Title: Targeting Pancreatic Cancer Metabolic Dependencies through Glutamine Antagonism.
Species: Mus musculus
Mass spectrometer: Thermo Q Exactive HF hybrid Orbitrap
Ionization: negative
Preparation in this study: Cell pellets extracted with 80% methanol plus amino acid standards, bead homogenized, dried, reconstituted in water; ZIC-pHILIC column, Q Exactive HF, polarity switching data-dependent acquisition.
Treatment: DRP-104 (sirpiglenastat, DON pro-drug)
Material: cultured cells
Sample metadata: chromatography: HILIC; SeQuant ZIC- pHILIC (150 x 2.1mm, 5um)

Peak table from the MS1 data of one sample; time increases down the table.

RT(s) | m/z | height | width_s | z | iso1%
444 | 154.9462 | 1.1e5 | 23 | - | -
444 | 111.0075 | 5.1e4 | 49 | - | -
444 | 121.8498 | 4.5e4 | 14 | - | -
444 | 185.0809 | 4.2e4 | 51 | - | -
444 | 195.9990 | 3.4e4 | 36 | - | -
444 | 190.0497 | 3.0e4 | 16 | - | -
445 | 193.0708 | 1.5e5 | 13 | - | -
445 | 127.9823 | 8.6e4 | 17 | - | -
445 | 136.0997 | 6.8e4 | 16 | - | -
445 | 206.0457 | 4.2e4 | 26 | - | -
445 | 121.8731 | 4.0e4 | 5 | - | -
445 | 77.9729 | 3.2e4 | 11 | - | -
445 | 157.0498 | 2.9e4 | 35 | - | -
447 | 134.8640 | 9.5e4 | 23 | - | -
449 | 132.8665 | 1.6e5 | 26 | - | -
449 | 77.9954 | 4.1e4 | 16 | - | -
449 | 208.0716 | 3.2e4 | 17 | - | -
449 | 121.8518 | 2.7e4 | 5 | - | -
451 | 107.9327 | 1.5e5 | 52 | - | -
451 | 166.0140 | 8.2e4 | 14 | - | -
451 | 94.9623 | 8.1e4 | 14 | - | -
451 | 217.0825 | 7.9e4 | 21 | - | -
451 | 77.9840 | 2.7e4 | 10 | - | -
452 | 127.8962 | 4.2e4 | 12 | - | -
452 | 121.8275 | 4.0e4 | 17 | - | -
452 | 77.9949 | 3.8e4 | 5 | - | -
453 | 157.1223 | 3.1e4 | 14 | - | -
455 | 289.0544 | 1.8e5 | 21 | - | -
455 | 165.9780 | 5.2e4 | 24 | - | -
455 | 121.8296 | 4.6e4 | 7 | - | -
455 | 301.9995 | 4.1e4 | 7 | - | -
456 | 557.1337 | 4.8e4 | 13 | 1 | 23
456 | 121.8516 | 4.4e4 | 6 | - | -
457 | 128.0594 | 1.8e5 | 4 | - | -
457 | 535.1520 | 1.4e5 | 15 | 1 | 20
457 | 135.0013 | 8.3e4 | 8 | - | -
457 | 396.1143 | 7.5e4 | 16 | 1 | 19
457 | 91.0052 | 4.9e4 | 44 | - | -
457 | 121.8480 | 3.5e4 | 11 | - | -
457 | 306.0568 | 3.3e4 | 25 | - | -
